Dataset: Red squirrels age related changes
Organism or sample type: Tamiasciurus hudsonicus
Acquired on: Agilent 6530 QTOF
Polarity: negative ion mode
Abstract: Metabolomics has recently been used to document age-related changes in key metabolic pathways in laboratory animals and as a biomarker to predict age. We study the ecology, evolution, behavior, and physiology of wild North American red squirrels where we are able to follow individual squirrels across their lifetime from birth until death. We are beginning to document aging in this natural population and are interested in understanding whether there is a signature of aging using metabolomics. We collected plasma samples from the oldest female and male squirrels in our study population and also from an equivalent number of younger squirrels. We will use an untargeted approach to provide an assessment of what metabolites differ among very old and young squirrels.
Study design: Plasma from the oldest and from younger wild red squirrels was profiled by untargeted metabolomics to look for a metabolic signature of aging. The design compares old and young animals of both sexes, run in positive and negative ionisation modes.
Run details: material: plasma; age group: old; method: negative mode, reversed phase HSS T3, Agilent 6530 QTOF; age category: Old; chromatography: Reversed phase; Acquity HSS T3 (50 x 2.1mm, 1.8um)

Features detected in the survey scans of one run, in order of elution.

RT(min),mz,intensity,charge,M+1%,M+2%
22.39,239.201,5.0e3,-,-,-
22.39,550.352,4.1e3,-,-,-
22.39,373.167,3.8e3,1,25,-
22.39,407.280,3.1e3,1,36,-
22.39,375.254,2.8e3,1,31,-
22.39,594.288,2.8e3,-,-,-
22.39,134.889,2.3e3,-,-,-
22.39,505.349,1.4e3,-,-,-
22.40,702.322,4.6e3,1,39,-
22.40,173.927,3.0e3,-,-,-
22.40,129.937,2.6e3,-,-,-
22.40,842.527,2.0e3,-,-,-
22.40,714.276,1.7e3,-,-,-
22.41,826.528,5.0e3,1,46,21
22.41,638.278,4.7e3,1,47,-
22.41,743.581,1.6e3,-,-,-
22.42,653.296,3.1e3,-,-,-
22.42,465.313,2.6e3,-,-,-
22.42,967.004,1.9e3,-,-,-
22.43,568.564,2.1e3,-,-,-
22.44,281.248,2.2e3,-,-,-
22.44,467.327,1.6e3,-,-,-
22.44,395.187,4.2e3,-,-,-
22.44,399.276,4.1e3,-,-,-
22.44,401.224,2.7e3,-,-,-
22.44,466.303,1.8e3,-,-,-
22.44,421.207,1.8e3,-,-,-
22.45,652.293,7.0e3,-,-,-
22.45,957.596,5.6e3,1,54,17
22.45,385.240,3.7e3,-,-,-
22.45,578.221,2.6e3,1,46,31
22.45,904.626,1.5e3,-,-,-
22.45,654.306,1.3e3,-,-,-
22.46,321.238,4.0e3,1,25,-
22.46,405.236,1.9e3,-,-,-
22.46,560.324,1.6e3,-,-,-
22.46,714.282,1.5e3,-,-,-
22.47,580.361,4.0e3,-,-,-
22.47,603.504,2.3e3,-,-,-
22.47,696.307,2.3e3,1,42,-
22.48,339.216,7.7e3,1,17,-
22.48,702.322,5.5e3,1,37,-
22.48,624.308,4.9e3,1,36,47
22.48,792.576,4.0e3,1,53,-
22.48,299.255,2.6e3,-,-,-
22.48,692.294,2.1e3,1,42,35
22.48,251.202,1.9e3,-,-,-
22.48,832.520,1.9e3,1,62,47
22.48,770.312,1.5e3,-,-,-
22.48,163.898,1.5e3,-,-,-
22.48,536.253,1.5e3,-,-,-
22.49,457.286,4.6e3,1,29,-
22.49,354.149,2.6e3,-,-,-
22.49,504.304,2.0e3,-,-,-
22.49,593.275,2.0e3,-,-,-
22.49,524.336,8.4e3,1,29,-
22.49,327.127,8.1e3,-,-,-
22.49,748.549,7.7e3,1,42,-
22.49,356.130,6.2e3,-,-,-
22.49,573.492,5.8e3,1,44,15
22.49,538.334,5.5e3,-,-,-
22.49,582.357,5.2e3,-,-,-
22.49,559.475,5.1e3,-,-,-
22.49,477.391,4.9e3,-,-,-
22.49,346.101,4.8e3,1,35,35
22.49,375.134,4.2e3,-,-,-
22.49,363.172,2.7e3,-,-,-
22.49,539.344,2.7e3,-,-,-
22.49,816.537,2.6e3,1,41,-
22.49,357.149,2.3e3,-,-,-
22.49,377.130,2.1e3,-,-,-
22.49,530.306,2.1e3,1,45,42
22.49,739.537,2.0e3,-,-,-
22.49,608.334,1.9e3,-,-,-
22.49,401.158,1.6e3,-,-,-
22.49,455.408,1.6e3,-,-,-
22.49,884.527,1.4e3,-,-,-
22.50,285.161,2.8e3,-,-,-
22.50,606.335,2.3e3,-,-,-
22.50,313.170,1.7e3,-,-,-
22.50,857.521,1.5e3,-,-,-
22.50,607.355,1.4e3,-,-,-
22.50,435.308,1.4e3,-,-,-
22.50,367.099,1.3e3,-,-,-
22.51,581.478,5.8e3,-,-,-
22.51,736.550,4.4e3,1,46,-
22.51,355.285,2.6e3,-,-,-
22.51,987.644,2.0e3,1,67,-
22.51,414.137,1.9e3,-,-,-
22.51,804.532,1.8e3,-,-,-
22.51,307.186,1.3e3,-,-,-
22.52,312.172,4.0e3,-,-,-
22.52,612.308,4.0e3,-,-,-
22.52,862.554,3.9e3,-,-,-
22.52,494.326,3.7e3,1,40,-
22.52,626.285,3.5e3,-,-,-
22.52,439.341,2.7e3,-,-,-
22.52,614.314,2.0e3,-,-,-
22.52,820.520,1.5e3,-,-,-
22.52,117.929,1.3e3,-,-,-
22.53,337.155,6.1e3,-,-,-
22.53,363.254,5.3e3,1,24,-
22.53,690.324,4.6e3,1,39,-
22.53,467.305,4.4e3,-,-,-
22.53,850.616,4.2e3,-,-,-
22.53,640.295,3.9e3,1,40,-
22.53,924.634,2.6e3,-,-,-
22.53,975.641,2.0e3,-,-,-
22.53,758.310,1.6e3,-,-,-
22.53,680.296,1.6e3,-,-,-
22.54,101.935,2.8e3,-,-,-
22.54,174.955,2.2e3,-,-,-
22.54,328.290,2.2e3,-,-,-
22.54,395.279,1.6e3,-,-,-
22.54,487.313,1.4e3,-,-,-
22.54,301.218,6.0e3,1,26,-
22.54,369.241,4.2e3,1,26,-
22.54,283.192,2.9e3,-,-,-
22.54,863.562,2.4e3,-,-,-
22.54,134.864,1.9e3,-,-,-
22.54,119.909,1.3e3,-,-,-
22.54,146.925,1.3e3,-,-,-
22.54,338.155,1.3e3,-,-,-
22.55,449.325,6.2e3,1,35,-
22.55,516.323,4.0e3,-,-,-
22.55,325.273,2.4e3,-,-,-
22.55,728.342,2.2e3,-,-,-
22.55,409.296,2.2e3,-,-,-
22.55,938.643,1.9e3,1,58,-
22.55,858.526,1.4e3,-,-,-
22.56,660.351,8.4e3,1,41,15
22.56,438.300,4.9e3,-,-,-
22.56,459.310,4.0e3,-,-,-
22.56,413.262,3.6e3,-,-,-
22.56,650.327,2.8e3,-,-,-
22.56,786.560,2.2e3,-,-,-
22.56,435.313,2.1e3,-,-,-
22.56,678.314,1.9e3,-,-,-
22.56,532.335,1.8e3,-,-,-
22.56,128.950,1.8e3,-,-,-
22.56,441.316,1.7e3,-,-,-
22.57,824.580,8.5e3,1,49,-
22.57,425.149,5.2e3,1,28,45
22.57,406.146,4.9e3,-,-,-
22.57,396.117,4.5e3,-,-,-
22.57,131.945,4.1e3,-,-,-
22.57,892.567,2.4e3,1,82,45
22.57,398.116,1.8e3,-,-,-
22.57,721.378,1.8e3,-,-,-
22.57,664.295,1.6e3,-,-,-
22.57,758.566,1.6e3,-,-,-
22.58,682.392,8.0e3,1,59,25
22.58,313.194,6.7e3,1,21,36
22.58,335.176,6.5e3,-,-,-
22.58,413.192,5.3e3,-,-,-
22.58,657.367,4.8e3,1,38,43
22.58,889.585,3.8e3,1,53,-
22.58,265.217,3.5e3,-,-,-
22.58,639.376,3.3e3,-,-,-
22.58,407.164,3.1e3,-,-,-
22.58,415.121,2.7e3,1,26,82
22.58,645.407,2.3e3,-,-,-
22.58,914.613,2.2e3,1,69,-
22.58,481.181,2.1e3,-,-,-
22.58,382.270,2.0e3,-,-,-
22.58,405.092,1.8e3,-,-,-
22.58,338.268,1.5e3,-,-,-
22.58,403.284,1.5e3,-,-,-
22.58,397.127,1.5e3,-,-,-
22.58,649.346,1.3e3,-,-,-
22.59,464.154,2.3e3,1,49,-
22.59,550.352,1.9e3,-,-,-
22.59,530.299,1.5e3,-,-,-
22.59,392.165,1.4e3,-,-,-
22.59,450.172,6.8e3,1,35,13
22.59,868.569,3.5e3,1,49,-
22.59,936.564,1.8e3,-,-,-
22.60,654.309,5.3e3,-,-,-
22.60,297.243,4.7e3,-,-,-
22.60,508.342,4.7e3,1,37,-
22.60,772.325,1.7e3,-,-,-
22.60,641.298,1.7e3,-,-,-
22.60,985.663,1.6e3,1,78,-
22.60,283.260,1.4e3,-,-,-
22.61,580.362,9.0e3,1,34,-
22.61,626.324,5.6e3,1,37,35
22.61,704.341,5.2e3,1,46,-
22.61,694.312,1.9e3,-,-,-
22.61,834.533,1.8e3,1,77,-
22.61,491.360,1.5e3,-,-,-
22.62,776.579,5.0e3,1,55,-
22.62,299.225,4.8e3,-,-,-
22.62,726.452,2.9e3,1,43,-
22.62,440.148,2.3e3,1,44,-
22.62,844.565,2.1e3,1,46,-
22.62,437.325,1.8e3,-,-,-
22.62,694.422,1.5e3,-,-,-
22.62,974.700,1.3e3,-,-,-
22.63,426.171,5.3e3,1,42,21
22.63,634.387,4.2e3,-,-,-
